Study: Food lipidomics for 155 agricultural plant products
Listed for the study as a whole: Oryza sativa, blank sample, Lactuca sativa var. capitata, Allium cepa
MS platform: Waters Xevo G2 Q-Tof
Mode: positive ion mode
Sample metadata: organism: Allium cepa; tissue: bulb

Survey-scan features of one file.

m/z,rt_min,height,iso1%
952.778,6.65,2.9e2,-
1179.812,6.66,7.2e2,-
873.720,6.66,6.8e2,-
760.569,6.66,5.9e2,-
1010.824,6.66,3.6e2,-
1180.873,6.66,2.4e2,83
872.620,6.67,6.9e2,-
241.204,6.67,4.6e2,-
714.515,6.67,3.0e2,-
631.549,6.67,2.7e2,-
188.958,6.67,9.6e2,-
784.582,6.67,7.0e2,-
1175.887,6.67,6.0e2,-
279.158,6.67,5.0e2,-
911.746,6.67,2.7e2,-
241.208,6.67,2.7e2,-
1060.830,6.67,2.6e2,-
886.732,6.68,7.0e2,-
844.597,6.68,4.7e2,-
874.652,6.68,4.1e2,-
1053.868,6.68,3.6e2,68
167.039,6.68,2.8e2,-
392.292,6.68,3.6e2,-
761.601,6.68,3.0e2,-
712.488,6.69,5.7e2,-
782.585,6.69,5.6e2,-
871.584,6.69,5.3e2,-
689.491,6.69,4.4e2,-
887.760,6.69,4.4e2,-
1038.840,6.69,2.4e2,-
646.578,6.70,3.9e2,24
207.161,6.70,3.4e2,-
632.565,6.70,2.3e2,-
427.379,6.70,3.4e2,-
886.769,6.71,5.6e2,-
785.596,6.71,2.7e2,-
872.635,6.71,6.1e2,56
914.788,6.71,3.4e2,-
671.469,6.71,3.1e2,-
911.769,6.71,3.0e2,-
760.586,6.72,6.9e2,-
1201.890,6.72,5.7e2,-
715.501,6.72,3.3e2,-
759.575,6.72,2.8e2,-
1200.914,6.73,6.1e2,-
873.707,6.73,4.9e2,-
392.281,6.73,4.0e2,-
758.561,6.73,3.7e2,-
782.546,6.73,6.1e2,-
169.132,6.73,6.0e2,-
761.585,6.74,4.7e2,-
895.612,6.74,3.4e2,-
1205.845,6.75,3.7e2,68
1200.943,6.75,2.6e2,-
219.176,6.75,2.5e2,-
338.337,6.75,4.9e2,-
712.508,6.75,3.1e2,-
1079.873,6.76,6.4e2,-
1206.835,6.76,5.2e2,-
872.701,6.76,8.9e2,-
1084.832,6.76,4.3e2,-
689.514,6.76,2.4e2,-
1036.822,6.77,6.5e2,82
129.104,6.77,6.3e2,-
708.649,6.77,4.0e2,-
118.088,6.77,3.6e2,-
870.695,6.77,3.3e2,-
786.584,6.77,2.4e2,-
708.631,6.77,2.4e2,-
858.720,6.78,4.6e2,-
171.151,6.78,4.0e2,-
784.563,6.78,2.4e2,-
858.686,6.78,8.6e2,-
873.664,6.78,3.8e2,-
693.447,6.79,2.9e2,56
756.669,6.79,2.6e2,-
1064.854,6.79,5.6e2,-
241.201,6.79,4.5e2,27
689.490,6.79,3.3e2,-
761.579,6.79,2.3e2,-
427.383,6.80,2.6e2,-
392.290,6.80,5.9e2,-
701.635,6.81,3.4e2,-
1079.859,6.81,5.8e2,-
880.679,6.82,4.3e2,-
1080.893,6.82,3.3e2,-
758.569,6.82,4.5e2,-
129.102,6.82,4.0e2,-
874.638,6.82,3.2e2,-
689.475,6.82,2.8e2,-
870.701,6.82,6.0e2,-
786.601,6.82,3.4e2,-
190.960,6.83,6.0e2,-
690.500,6.83,5.5e2,-
693.460,6.83,2.9e2,-
188.964,6.83,6.7e2,-
886.723,6.83,3.2e2,-
782.574,6.84,4.8e2,-
167.034,6.84,3.8e2,-
696.646,6.84,5.4e2,37
873.708,6.84,5.4e2,-
118.087,6.84,4.6e2,-
279.161,6.84,4.5e2,-
1084.841,6.85,2.7e2,-
714.506,6.85,4.5e2,-
129.106,6.85,3.2e2,-
241.206,6.85,3.1e2,-
759.566,6.85,2.6e2,-
338.345,6.85,6.6e2,-
872.643,6.86,5.9e2,-
690.509,6.86,4.4e2,-
693.449,6.86,3.6e2,-
207.163,6.86,3.3e2,-
171.152,6.86,3.2e2,-
910.252,6.86,3.4e2,-
716.520,6.86,3.1e2,-
279.156,6.87,7.6e2,-
782.564,6.87,4.9e2,-
696.656,6.87,2.9e2,-
129.102,6.87,2.8e2,-
1088.853,6.87,2.5e2,-
907.250,6.88,7.7e2,-
688.485,6.88,6.6e2,-
689.497,6.88,2.7e2,-
761.584,6.88,2.7e2,-
696.642,6.88,6.1e2,-
871.564,6.88,3.2e2,-
786.598,6.88,3.2e2,-
338.339,6.89,5.7e2,-
912.762,6.89,6.5e2,-
693.432,6.89,3.9e2,-
167.036,6.90,5.2e2,-
392.290,6.90,4.8e2,-
111.091,6.90,2.5e2,-
873.693,6.91,4.7e2,-
241.202,6.91,3.8e2,-
191.075,6.91,3.4e2,-
661.604,6.91,2.5e2,-
1063.846,6.92,6.9e2,-
886.746,6.92,5.0e2,-
783.580,6.92,4.8e2,-
874.658,6.92,2.6e2,-
760.595,6.92,6.3e2,-
1079.871,6.92,3.9e2,-
873.723,6.92,3.3e2,-
694.449,6.92,2.8e2,-
118.085,6.93,2.5e2,-
786.588,6.93,3.7e2,-
689.482,6.93,3.5e2,-
890.795,6.93,2.9e2,-
688.492,6.94,9.6e2,-
784.588,6.94,4.9e2,-
761.587,6.94,3.4e2,-
712.490,6.94,2.5e2,-
209.084,6.94,2.6e2,-
913.770,6.95,4.9e2,67
660.586,6.95,3.6e2,-
371.307,6.95,2.7e2,-
875.656,6.95,2.7e2,-
953.765,6.95,2.5e2,-
241.199,6.95,3.2e2,-
872.631,6.95,6.9e2,-
874.640,6.95,5.5e2,-
171.131,6.96,2.6e2,-
890.772,6.96,2.9e2,-
846.284,6.97,7.3e2,-
695.448,6.97,2.9e2,-
846.307,6.97,7.8e2,-
848.297,6.97,7.3e2,-
129.102,6.97,6.7e2,-
167.034,6.97,6.3e2,-
338.344,6.97,6.0e2,-
111.092,6.97,2.8e2,-
847.299,6.98,8.2e2,-
149.022,6.98,7.0e2,-
758.567,6.98,5.0e2,-
171.143,6.98,2.7e2,-
190.958,6.98,9.2e2,-
188.963,6.98,6.1e2,-
118.088,6.98,4.0e2,-
785.575,6.98,2.9e2,-
912.768,6.98,8.5e2,-
619.352,6.98,7.0e2,-
785.595,6.98,4.8e2,-
872.713,6.98,3.9e2,-
1064.880,6.98,2.9e2,-
149.025,6.99,8.5e2,-
392.285,6.99,6.3e2,-
849.307,6.99,3.3e2,-
1062.864,6.99,3.3e2,-
617.350,7.00,7.3e2,-
784.598,7.00,5.3e2,-
714.505,7.00,2.8e2,-
169.133,7.00,3.6e2,-
724.691,7.00,2.4e2,-
784.579,7.01,5.9e2,-
619.348,7.01,4.2e2,-
207.162,7.01,4.1e2,-
873.672,7.01,2.8e2,-
727.627,7.01,4.7e2,-
